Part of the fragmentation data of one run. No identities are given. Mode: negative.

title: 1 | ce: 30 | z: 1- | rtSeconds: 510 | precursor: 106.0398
Product m/z,height
92.4642,35
104.4427,42
106.0400,1000
END

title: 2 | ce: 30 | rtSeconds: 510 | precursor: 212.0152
Product m/z,height
92.0493,303
134.0271,52
136.0428,174
141.0007,241
146.0965,484
148.1122,1000
156.0113,200
END

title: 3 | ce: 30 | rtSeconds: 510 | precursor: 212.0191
Product m/z,height
92.0492,317
134.0270,58
136.0426,228
141.0005,303
146.0965,478
148.1121,1000
156.0114,207
END

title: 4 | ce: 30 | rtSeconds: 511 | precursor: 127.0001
Product m/z,height
80.0291,721
93.5643,804
106.8607,1000
END

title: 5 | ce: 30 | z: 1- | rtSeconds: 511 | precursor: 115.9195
Product m/z,height
89.0134,551
99.9247,157
115.9195,1000
END

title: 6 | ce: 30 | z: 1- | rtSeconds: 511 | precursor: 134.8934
Product m/z,height
134.8632,11
134.8935,1000
END

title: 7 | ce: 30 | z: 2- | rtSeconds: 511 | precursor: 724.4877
Product m/z,height
152.9949,120
279.2329,1000
280.2366,73
281.2487,368
415.2255,124
END

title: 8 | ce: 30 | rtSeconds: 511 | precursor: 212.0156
Product m/z,height
92.0493,278
136.0426,219
141.0005,326
146.0965,398
148.1122,1000
156.0113,193
END

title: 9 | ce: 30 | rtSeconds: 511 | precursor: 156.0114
Product m/z,height
78.9724,26
79.9797,16
92.0493,370
129.0443,21
135.8345,13
150.1984,12
156.0115,1000
END

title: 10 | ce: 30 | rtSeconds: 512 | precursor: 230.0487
Product m/z,height
128.3465,294
150.8573,370
152.6511,321
217.5817,1000
223.4212,385
END

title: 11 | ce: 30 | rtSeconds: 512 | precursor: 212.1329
Product m/z,height
92.0493,278
134.0267,72
136.0428,217
141.0004,293
146.0965,425
148.1121,1000
156.0116,211
END

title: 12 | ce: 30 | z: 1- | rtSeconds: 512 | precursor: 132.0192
Product m/z,height
77.0132,534
91.0288,1000
END

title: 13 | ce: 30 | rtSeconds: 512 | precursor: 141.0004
Product m/z,height
89.5533,1000
90.1663,951
120.5330,792
END

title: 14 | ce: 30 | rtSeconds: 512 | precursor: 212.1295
Product m/z,height
92.0493,302
136.0425,215
141.0005,303
146.0965,527
148.1122,1000
156.0116,229
END

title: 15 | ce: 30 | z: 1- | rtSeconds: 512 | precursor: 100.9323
Product m/z,height
99.9246,750
100.9324,1000
END

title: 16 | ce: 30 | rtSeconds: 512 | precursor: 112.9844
Product m/z,height
97.6870,938
109.3122,1000
END

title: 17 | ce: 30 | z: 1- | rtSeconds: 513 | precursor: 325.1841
Product m/z,height
179.1181,9
183.0121,14
205.1399,9
220.2295,15
325.1845,1000
END

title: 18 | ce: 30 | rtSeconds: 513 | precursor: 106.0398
Product m/z,height
73.7197,32
77.0900,35
90.0082,35
106.0399,1000
END

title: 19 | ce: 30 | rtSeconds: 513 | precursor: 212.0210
Product m/z,height
92.0493,272
134.0269,55
136.0426,201
141.0005,296
146.0965,400
148.1122,1000
156.0116,206
END

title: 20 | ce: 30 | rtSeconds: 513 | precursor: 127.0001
Product m/z,height
72.3488,834
86.9316,848
91.1372,1000
106.3904,953
END

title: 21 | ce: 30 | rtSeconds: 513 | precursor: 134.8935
Product m/z,height
77.0550,9
89.0657,9
99.9247,17
134.8936,1000
END

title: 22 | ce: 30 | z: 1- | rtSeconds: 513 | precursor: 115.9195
Product m/z,height
89.0133,440
99.9245,129
115.9195,1000
END

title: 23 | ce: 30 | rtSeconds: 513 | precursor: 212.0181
Product m/z,height
92.0493,280
136.0424,238
141.0005,289
146.0965,481
148.1122,1000
156.0113,214
END

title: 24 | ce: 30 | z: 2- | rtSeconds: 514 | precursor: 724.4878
Product m/z,height
152.9948,117
279.2330,1000
280.2365,70
281.2486,374
415.2256,141
417.2424,35
END

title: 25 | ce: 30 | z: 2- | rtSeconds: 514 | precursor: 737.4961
Product m/z,height
152.9948,119
217.5755,42
279.2330,1000
280.2372,76
305.2482,43
307.2643,404
415.2230,105
END

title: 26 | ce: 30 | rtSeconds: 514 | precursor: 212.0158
Product m/z,height
92.0493,300
134.0267,56
136.0426,218
141.0004,309
146.0965,464
148.1122,1000
156.0116,208
END

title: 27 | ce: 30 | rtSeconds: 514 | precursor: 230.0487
Product m/z,height
162.1696,465
175.2415,487
184.0436,573
217.9160,1000
END

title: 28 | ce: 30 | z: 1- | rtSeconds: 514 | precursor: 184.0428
Product m/z,height
76.9686,42
94.9794,26
157.0513,12
166.0319,135
182.0269,13
184.0427,1000
END

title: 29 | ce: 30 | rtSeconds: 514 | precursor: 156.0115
Product m/z,height
78.9723,16
79.9793,15
92.0493,383
129.0447,24
156.0115,1000
END

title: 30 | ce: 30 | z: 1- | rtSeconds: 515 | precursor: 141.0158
Product m/z,height
74.3016,831
79.9110,798
102.3063,826
106.3052,920
115.2303,838
129.8762,1000
END

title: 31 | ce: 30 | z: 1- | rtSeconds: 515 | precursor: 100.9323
Product m/z,height
83.9296,9
100.9323,1000
END

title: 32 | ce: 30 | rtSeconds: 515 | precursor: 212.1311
Product m/z,height
92.0493,334
134.0271,55
136.0427,197
141.0004,303
146.0965,429
148.1122,1000
156.0113,216
END

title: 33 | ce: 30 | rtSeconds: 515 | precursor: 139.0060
Product m/z,height
96.9589,1000
136.5902,35
139.0058,410
END

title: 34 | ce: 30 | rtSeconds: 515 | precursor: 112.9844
Product m/z,height
79.7334,853
100.7426,862
104.3467,1000
END

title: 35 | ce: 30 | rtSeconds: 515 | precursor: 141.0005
Product m/z,height
106.2188,963
110.6072,848
111.8392,885
127.9567,1000
END

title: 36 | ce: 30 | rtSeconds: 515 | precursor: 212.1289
Product m/z,height
92.0493,290
136.0426,214
141.0004,283
146.0965,500
148.1121,1000
156.0114,200
END

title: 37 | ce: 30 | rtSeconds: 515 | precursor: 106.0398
Product m/z,height
78.6301,34
106.0398,1000
END

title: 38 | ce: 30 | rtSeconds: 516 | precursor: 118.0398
Product m/z,height
71.9867,84
91.0289,475
100.9245,158
118.0395,1000
END

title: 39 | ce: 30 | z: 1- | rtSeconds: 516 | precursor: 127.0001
Product m/z,height
83.0316,964
101.3500,1000
END

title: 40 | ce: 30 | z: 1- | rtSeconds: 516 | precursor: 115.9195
Product m/z,height
86.8683,61
89.0133,388
99.9249,114
115.9198,1000
END

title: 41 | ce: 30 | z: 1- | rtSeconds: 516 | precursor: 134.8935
Product m/z,height
99.9242,25
134.8935,1000
END

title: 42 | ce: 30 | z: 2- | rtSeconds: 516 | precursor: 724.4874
Product m/z,height
152.9950,142
253.2170,33
279.2330,1000
280.2359,61
281.2486,371
415.2260,103
417.2414,30
END

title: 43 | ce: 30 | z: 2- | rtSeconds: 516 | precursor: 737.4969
Product m/z,height
78.9577,37
152.9947,160
279.2328,1000
280.2362,210
281.2487,193
282.2522,52
305.2485,144
306.2515,42
307.2646,214
308.2676,38
415.2260,120
416.2307,42
END

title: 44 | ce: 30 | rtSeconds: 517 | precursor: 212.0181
Product m/z,height
92.0493,268
134.0273,54
136.0426,218
141.0004,277
146.0965,404
148.1121,1000
156.0116,207
END

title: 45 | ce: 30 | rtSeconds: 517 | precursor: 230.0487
Product m/z,height
96.8428,720
123.0709,648
220.7147,1000
END

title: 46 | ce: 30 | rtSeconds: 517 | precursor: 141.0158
Product m/z,height
88.9649,1000
126.1471,952
END

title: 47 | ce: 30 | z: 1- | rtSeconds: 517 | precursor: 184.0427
Product m/z,height
76.9687,51
94.9794,33
95.0216,7
164.0168,8
166.0321,133
182.0275,12
184.0428,1000
END

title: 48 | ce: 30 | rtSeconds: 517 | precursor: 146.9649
Product m/z,height
97.1070,1000
98.6443,865
112.3869,991
112.4935,985
END

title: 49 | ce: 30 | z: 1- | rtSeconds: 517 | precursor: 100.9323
Product m/z,height
99.9246,587
100.9324,1000
END

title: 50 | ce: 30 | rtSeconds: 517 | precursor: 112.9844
Product m/z,height
78.3862,1000
78.4540,861
107.2869,961
END

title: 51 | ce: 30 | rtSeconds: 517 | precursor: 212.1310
Product m/z,height
92.0493,316
134.0270,54
136.0426,211
141.0004,311
146.0966,432
148.1122,1000
156.0115,229
END

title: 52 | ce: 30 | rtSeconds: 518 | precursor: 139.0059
Product m/z,height
96.9589,1000
102.3319,39
139.0059,335
END

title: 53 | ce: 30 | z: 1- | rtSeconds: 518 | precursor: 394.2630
Product m/z,height
81.8349,270
85.5167,302
130.9541,326
145.5046,279
161.7905,312
164.8561,275
185.5218,274
215.5273,1000
215.5511,481
END

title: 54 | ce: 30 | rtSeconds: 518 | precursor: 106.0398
Product m/z,height
73.5398,43
90.8173,44
106.0400,1000
END

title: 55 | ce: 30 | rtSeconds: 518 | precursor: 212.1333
Product m/z,height
92.0493,287
136.0427,214
141.0006,262
146.0964,440
148.1122,1000
156.0114,198
END

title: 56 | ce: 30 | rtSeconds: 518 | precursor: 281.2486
Product m/z,height
200.2473,12
281.2487,1000
END

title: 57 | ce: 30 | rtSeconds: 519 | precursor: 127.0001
Product m/z,height
76.8740,1000
85.0945,815
87.8944,732
88.0067,831
88.0279,898
88.0766,714
89.9964,770
91.0554,789
99.8961,897
103.1008,799
104.9649,867
108.0226,999
108.8961,829
113.1086,872
115.9305,855
115.9857,771
118.0647,929
120.0528,811
END

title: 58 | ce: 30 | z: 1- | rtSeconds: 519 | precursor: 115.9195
Product m/z,height
89.0133,241
99.9249,111
115.9195,1000
END

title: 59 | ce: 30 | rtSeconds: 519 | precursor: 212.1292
Product m/z,height
92.0493,307
134.0271,70
136.0426,189
141.0004,306
146.0965,435
148.1122,1000
156.0113,178
END

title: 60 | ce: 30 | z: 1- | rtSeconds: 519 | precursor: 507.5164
Product m/z,height
82.0404,7
102.0611,8
126.8759,9
159.8486,8
162.9660,8
341.2034,7
475.1595,33
475.2593,7
507.5148,1000
END

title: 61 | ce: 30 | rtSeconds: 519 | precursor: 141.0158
Product m/z,height
72.1221,902
106.1638,991
107.7475,792
141.0186,1000
END

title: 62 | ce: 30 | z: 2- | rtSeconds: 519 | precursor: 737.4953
Product m/z,height
152.9948,146
217.5797,51
279.2329,1000
280.2363,77
281.2485,302
305.2488,254
307.2640,145
415.2259,115
417.2425,52
END

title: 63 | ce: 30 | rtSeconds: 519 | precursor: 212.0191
Product m/z,height
92.0493,249
134.0271,55
136.0426,180
141.0004,259
146.0965,436
148.1122,1000
156.0114,200
END

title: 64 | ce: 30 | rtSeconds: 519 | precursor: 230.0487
Product m/z,height
85.0513,629
86.4525,672
101.7817,628
125.7958,689
184.0421,857
201.0680,645
220.7078,1000
END

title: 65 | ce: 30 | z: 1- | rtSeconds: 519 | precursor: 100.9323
Product m/z,height
99.9246,623
99.9455,5
100.9323,1000
100.9528,9
100.9669,6
END

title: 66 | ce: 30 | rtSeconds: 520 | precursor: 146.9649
Product m/z,height
89.7949,818
107.3058,1000
124.3573,891
135.1672,828
137.0359,851
138.7106,819
140.5605,800
END

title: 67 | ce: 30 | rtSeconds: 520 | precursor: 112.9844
Product m/z,height
88.0555,804
103.5160,849
105.2632,933
110.2633,1000
110.4988,876
END

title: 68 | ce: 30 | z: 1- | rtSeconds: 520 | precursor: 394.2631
Product m/z,height
96.5260,261
130.2757,253
135.4525,244
208.6869,271
214.8164,261
218.0774,1000
248.9872,281
365.4937,331
END

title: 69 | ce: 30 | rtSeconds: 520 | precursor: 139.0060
Product m/z,height
94.8292,39
96.9589,1000
126.2900,40
133.4472,47
139.0058,357
END

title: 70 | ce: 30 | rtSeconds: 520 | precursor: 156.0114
Product m/z,height
79.9798,19
92.0493,451
129.0446,17
156.0115,1000
END

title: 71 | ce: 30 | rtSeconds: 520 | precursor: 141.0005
Product m/z,height
83.7140,1000
END

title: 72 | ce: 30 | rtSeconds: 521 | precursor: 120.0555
Product m/z,height
85.5118,66
96.5981,57
107.7460,61
110.9566,51
120.0555,1000
END

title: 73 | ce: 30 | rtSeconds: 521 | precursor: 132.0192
Product m/z,height
77.0134,1000
91.0289,604
99.3520,427
END

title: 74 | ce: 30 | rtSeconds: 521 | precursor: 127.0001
Product m/z,height
82.1018,1000
END

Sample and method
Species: Homo sapiens
MS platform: Thermo Q Exactive HF hybrid Orbitrap
Preparation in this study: Cells extracted with methanol/MTBE; reversed-phase CSH C18 UHPLC with Q Exactive HF Orbitrap, positive and negative ESI; MS-DIAL processing.
This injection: method: reversed phase C18, negative mode; material: iPSC-derived cardiomyocytes; genotype: HADHA knockout; mass range: lowmz; time: 6 days; treatment: fatty acid supplementation
Data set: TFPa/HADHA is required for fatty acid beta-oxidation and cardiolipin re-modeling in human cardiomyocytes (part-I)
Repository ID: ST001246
